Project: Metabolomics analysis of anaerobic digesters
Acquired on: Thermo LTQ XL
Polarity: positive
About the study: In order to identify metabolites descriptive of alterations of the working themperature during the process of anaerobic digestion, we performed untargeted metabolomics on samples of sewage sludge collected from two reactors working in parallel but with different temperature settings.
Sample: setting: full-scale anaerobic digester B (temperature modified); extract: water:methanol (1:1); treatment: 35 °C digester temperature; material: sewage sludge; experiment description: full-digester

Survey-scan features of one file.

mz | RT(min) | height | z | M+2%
82.970 | 17.28 | 1.0e4 | - | -
146.099 | 17.28 | 9.5e3 | - | -
114.091 | 17.32 | 1.5e4 | - | -
164.079 | 17.32 | 1.2e4 | - | -
195.122 | 17.34 | 8.2e3 | - | -
193.143 | 17.35 | 1.3e4 | - | -
287.116 | 17.37 | 8.6e4 | 1 | -
200.019 | 17.37 | 2.8e4 | - | -
158.984 | 17.37 | 1.4e4 | - | -
261.130 | 17.37 | 9.5e3 | - | -
75.099 | 17.37 | 8.6e3 | - | -
172.152 | 17.37 | 8.5e3 | - | -
98.975 | 17.41 | 1.6e4 | - | -
164.107 | 17.43 | 9.2e4 | - | -
255.989 | 17.46 | 1.2e4 | - | -
682.230 | 17.46 | 9.1e3 | - | -
164.125 | 17.46 | 8.4e3 | - | -
286.121 | 17.47 | 1.4e4 | - | -
474.975 | 17.47 | 8.2e3 | - | -
166.113 | 17.49 | 1.1e4 | - | -
109.076 | 17.49 | 1.1e4 | - | -
199.180 | 17.49 | 1.0e4 | - | -
220.020 | 17.50 | 1.2e4 | - | -
207.158 | 17.52 | 1.0e4 | - | -
302.305 | 17.52 | 9.5e3 | - | -
306.263 | 17.52 | 8.5e3 | - | -
104.107 | 17.53 | 1.4e4 | - | -
243.287 | 17.53 | 1.3e4 | - | -
204.141 | 17.53 | 9.1e3 | - | -
123.089 | 17.53 | 8.5e3 | - | -
178.125 | 17.55 | 2.3e4 | - | -
200.027 | 17.55 | 1.7e4 | - | -
155.154 | 17.55 | 1.2e4 | - | -
153.089 | 17.55 | 1.2e4 | - | -
325.071 | 17.56 | 1.4e4 | - | -
191.022 | 17.56 | 1.0e4 | - | -
277.477 | 17.56 | 9.9e3 | - | -
590.425 | 17.56 | 8.9e3 | - | -
165.109 | 17.58 | 2.1e5 | - | -
83.060 | 17.58 | 1.1e4 | - | -
